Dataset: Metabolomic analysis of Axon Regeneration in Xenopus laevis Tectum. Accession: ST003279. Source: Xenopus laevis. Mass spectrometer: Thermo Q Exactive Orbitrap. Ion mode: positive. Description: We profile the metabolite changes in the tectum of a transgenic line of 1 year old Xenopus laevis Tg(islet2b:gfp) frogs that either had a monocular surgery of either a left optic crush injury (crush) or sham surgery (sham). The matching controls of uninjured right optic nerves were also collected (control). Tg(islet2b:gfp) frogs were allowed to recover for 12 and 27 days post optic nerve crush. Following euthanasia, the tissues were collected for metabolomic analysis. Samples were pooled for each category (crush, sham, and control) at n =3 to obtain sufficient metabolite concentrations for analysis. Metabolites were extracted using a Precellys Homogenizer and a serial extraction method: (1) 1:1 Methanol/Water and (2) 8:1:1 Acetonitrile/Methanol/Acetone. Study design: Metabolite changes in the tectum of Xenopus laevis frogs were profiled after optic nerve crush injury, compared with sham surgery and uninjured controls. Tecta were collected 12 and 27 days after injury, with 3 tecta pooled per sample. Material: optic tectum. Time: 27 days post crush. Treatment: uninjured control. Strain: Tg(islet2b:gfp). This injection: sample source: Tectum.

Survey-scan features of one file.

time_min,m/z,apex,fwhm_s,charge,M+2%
14.35,576.409,2.8e5,4,1,-
14.35,553.313,2.7e5,3,1,-
14.35,106.111,2.6e5,5,-,-
14.35,158.154,2.6e5,4,-,-
14.35,270.279,2.6e5,4,1,-
14.35,277.113,2.5e5,4,1,-
14.35,532.383,2.5e5,4,1,-
14.35,318.278,2.5e5,4,1,20
14.35,314.305,2.5e5,4,1,-
14.35,280.299,2.5e5,4,1,-
14.35,108.081,2.3e5,3,-,-
14.35,318.291,2.3e5,4,1,40
14.35,196.206,2.2e5,4,-,-
14.35,620.435,2.2e5,4,1,-
14.35,193.133,2.2e5,4,1,-
14.35,105.113,2.2e5,3,-,-
14.35,685.391,2.1e5,3,1,-
14.35,365.156,2.1e5,3,1,-
14.35,664.462,2.0e5,4,1,-
14.35,337.146,2.0e5,4,1,-
14.35,302.283,2.0e5,4,1,-
14.35,86.098,1.9e5,8,-,-
14.35,172.169,1.9e5,4,-,-
14.35,118.086,1.8e5,4,-,-
14.35,330.315,1.8e5,4,-,-
14.35,342.336,1.8e5,3,-,-
14.35,74.098,1.7e5,6,-,-
14.35,255.156,1.6e5,4,-,-
14.35,160.133,1.6e5,4,-,-
14.35,509.287,1.6e5,4,1,-
14.35,729.417,1.6e5,3,1,-
14.35,331.208,1.6e5,4,1,-
14.35,493.313,1.6e5,3,1,-
14.35,215.125,1.6e5,4,-,-
14.35,144.138,1.6e5,4,-,-
14.35,127.123,1.6e5,4,-,-
14.35,202.180,1.6e5,4,-,-
14.35,254.284,1.6e5,4,1,-
14.35,146.980,1.6e5,4,-,-
14.35,108.058,1.6e5,3,-,-
